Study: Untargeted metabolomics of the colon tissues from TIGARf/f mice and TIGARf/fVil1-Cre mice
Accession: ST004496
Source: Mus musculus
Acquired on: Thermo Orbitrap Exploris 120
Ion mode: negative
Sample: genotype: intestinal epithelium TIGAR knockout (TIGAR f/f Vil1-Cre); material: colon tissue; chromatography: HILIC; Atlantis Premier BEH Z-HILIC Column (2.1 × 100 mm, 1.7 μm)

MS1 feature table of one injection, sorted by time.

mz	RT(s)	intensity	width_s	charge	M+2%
174.002	168	1.1e6	7	-	-
281.076	168	3.8e5	3	-	-
199.072	168	3.7e5	4	-	-
169.062	168	9.3e5	2	1	-
254.039	168	7.1e5	3	-	-
171.015	168	9.2e5	8	-	-
142.999	169	6.7e5	5	-	-
173.009	169	5.1e5	8	-	-
141.017	169	2.1e6	3	-	-
88.040	169	1.6e6	3	-	-
320.116	169	7.4e5	4	-	-
171.015	169	9.6e5	4	-	-
217.003	169	6.4e5	3	-	-
187.049	169	5.9e5	2	-	-
171.027	169	1.1e6	5	1	-
179.056	169	7.3e5	3	-	-
247.046	170	9.2e5	3	-	-
168.989	170	7.5e5	1	-	-
103.040	170	3.0e6	1	-	-
128.035	170	8.4e5	1	-	-
73.030	170	2.3e6	1	-	-
113.072	170	1.8e6	2	-	-
74.025	170	1.5e6	2	-	-
179.056	170	8.6e5	1	-	-
258.075	170	8.5e5	4	-	-
168.989	171	6.8e5	1	-	-
269.050	171	5.8e5	3	1	-
410.147	171	5.2e5	3	1	-
223.040	171	4.1e5	3	-	-
90.028	171	2.8e6	1	1	-
222.098	171	2.0e6	4	1	-
171.027	171	7.6e5	4	-	-
293.033	171	6.5e5	2	-	-
141.017	171	2.5e6	2	-	-
184.073	171	2.3e6	4	1	-
113.072	172	2.2e6	2	1	-
201.058	172	3.5e6	3	1	1
157.062	172	3.5e6	3	1	1
74.025	172	1.7e6	2	1	-
241.047	172	1.4e6	3	1	-
179.056	172	1.3e6	1	1	-
83.025	172	5.5e5	7	-	-
85.029	172	3.6e5	8	-	-
277.074	172	1.0e6	7	1	-
200.061	172	8.6e5	3	1	37
128.035	172	8.5e5	5	-	-
215.073	172	6.8e5	2	-	-
215.054	172	4.6e5	3	1	-
88.040	173	1.4e6	4	1	-
203.023	173	5.8e5	5	-	-
101.024	173	5.1e5	5	-	-
116.035	173	2.9e6	2	-	-
179.056	173	1.3e6	3	1	-
146.082	173	1.1e6	3	1	-
215.033	173	5.9e5	5	1	-
209.067	173	4.2e5	5	-	-
160.991	173	1.1e6	1	-	-
130.981	173	3.8e5	3	-	-
402.117	173	3.7e5	4	1	40
116.035	174	3.4e6	2	1	-
119.035	174	3.2e6	1	1	-
186.046	174	1.3e6	2	-	-
367.105	174	7.1e5	4	-	-
75.009	174	4.9e5	3	-	-
129.019	174	9.5e5	9	-	-
217.003	174	8.3e5	9	1	-
142.999	174	7.2e5	4	-	-
141.017	174	3.1e6	3	-	-
429.136	174	7.3e5	5	1	-
282.029	174	5.8e5	3	-	-
171.015	174	5.2e5	4	-	-
103.040	175	1.2e6	5	-	-
487.237	175	5.2e5	6	-	-
141.017	176	3.1e6	2	1	1
160.062	176	2.1e6	2	1	-
88.040	176	1.1e6	3	-	-
74.025	176	9.9e5	3	-	-
245.039	176	8.0e5	2	-	-
83.025	176	5.8e5	8	-	-
202.026	176	5.3e5	14	-	-
171.027	176	4.8e5	1	-	-
98.025	176	4.2e5	5	-	-
174.002	176	3.8e5	5	-	-
130.087	176	1.2e6	5	-	-
171.028	176	4.5e5	3	1	-
179.056	177	6.5e5	4	-	-
128.035	177	7.3e5	3	-	-
146.966	177	2.3e6	10	-	-
139.985	177	1.4e6	1	-	-
119.035	178	9.0e5	2	-	-
87.009	178	5.6e5	1	-	-
85.004	178	4.6e5	9	-	-
139.985	179	3.3e6	1	-	-
198.075	179	1.4e6	3	-	-
243.018	179	4.7e5	4	-	-
300.040	179	2.8e6	4	1	5
119.035	179	1.1e6	4	-	-
128.035	179	7.1e5	4	-	-
253.060	179	6.3e5	2	-	-
226.049	179	4.2e5	2	-	-
90.028	179	1.3e6	10	-	-
173.009	179	4.4e5	5	-	-
128.072	180	9.4e5	3	1	-
258.083	180	7.4e5	6	-	-
128.035	180	6.6e5	2	-	-
134.047	180	5.6e5	23	-	-
128.072	180	9.8e5	2	-	-
229.047	180	4.9e5	2	1	-
88.040	181	1.1e6	3	-	-
255.133	181	7.2e5	5	1	-
179.056	181	5.3e5	6	-	-
161.045	181	5.0e5	2	1	-
87.009	182	1.1e6	2	1	-
88.040	182	1.2e6	6	-	-
224.962	182	1.1e6	6	1	10
128.035	182	7.5e5	5	-	-
350.109	182	2.6e6	3	1	3
187.042	182	1.1e6	3	-	-
256.059	182	8.6e5	4	1	35
283.078	182	8.1e5	3	1	-
161.046	182	5.5e5	2	-	-
141.017	182	2.3e6	2	-	-
116.073	182	6.3e5	1	-	-
162.056	183	1.4e6	2	-	-
99.009	183	7.9e5	4	-	-
168.989	183	7.7e5	5	-	-
160.040	183	4.6e5	2	-	-
74.025	183	4.5e5	2	-	-
162.056	184	2.2e6	2	1	-
174.017	184	2.3e6	1	1	-
274.018	184	9.8e5	2	1	-
215.129	184	3.5e5	2	1	-
99.009	185	9.0e5	4	1	-
296.008	185	7.2e5	2	1	-
288.966	185	5.3e5	2	-	-
74.025	185	4.4e5	2	-	-
141.017	185	2.4e6	2	-	-
83.025	185	6.2e5	15	-	-
103.040	185	6.7e5	1	-	-
131.035	185	9.6e5	2	1	-
168.989	186	9.0e5	2	-	-
196.059	186	5.8e5	1	-	-
190.044	186	8.8e5	2	-	-
187.042	186	6.4e5	2	-	-
146.046	186	4.9e5	2	1	-
128.035	187	6.0e5	1	-	-
115.004	187	5.7e5	2	-	-
514.673	187	5.4e5	8	1	-
74.025	187	4.2e5	2	-	-
168.989	187	9.6e5	2	-	-
121.030	187	7.7e5	1	1	-
501.665	187	4.0e5	7	2	-
165.019	187	1.3e6	1	1	-
525.665	187	3.5e5	7	2	-
103.040	188	2.1e6	3	1	-
196.059	188	9.4e5	3	-	-
173.009	188	6.0e5	2	1	-
87.009	188	5.0e5	3	-	-
251.101	188	4.2e5	6	1	-
206.046	188	3.0e6	3	-	-
162.056	188	1.2e6	4	-	-
328.045	188	6.1e5	7	-	-
116.929	188	4.3e5	15	-	-
146.966	188	2.2e6	11	-	-
141.017	188	2.0e6	1	-	-
112.052	188	2.0e6	14	-	-
181.072	188	1.1e6	2	-	-
128.035	189	5.8e5	1	-	-
173.009	189	5.5e5	2	-	-
196.059	189	1.1e6	4	1	-
88.040	190	1.1e6	4	-	-
128.035	190	6.7e5	2	-	-
141.017	190	2.6e6	3	-	-
142.999	190	7.1e5	4	-	-
111.020	190	3.6e5	6	-	-
130.087	190	9.0e5	5	-	-
187.042	191	8.2e5	2	-	-
142.999	191	6.6e5	4	-	-
256.068	191	7.8e5	5	1	-
165.034	191	3.1e6	3	-	-
129.019	191	1.7e6	2	-	-
103.040	191	7.1e5	3	-	-
128.035	191	6.7e5	6	-	-
130.087	192	8.4e5	1	-	-
168.989	192	7.0e5	1	-	-
74.025	192	7.6e5	4	-	-
187.042	192	6.7e5	1	-	-
190.044	192	5.4e5	2	-	-
99.009	192	4.0e5	1	-	-
168.989	193	6.6e5	2	-	-
302.073	193	3.8e5	9	-	-
250.012	193	3.6e5	6	1	-
129.019	193	3.5e6	2	-	-
129.019	194	3.7e6	2	1	-
174.017	194	6.8e5	4	-	-
274.018	194	3.6e5	3	1	-
163.040	194	8.0e5	2	-	-
217.003	194	6.4e5	10	-	-
163.061	194	4.7e5	1	-	-
141.017	195	2.8e6	5	-	-
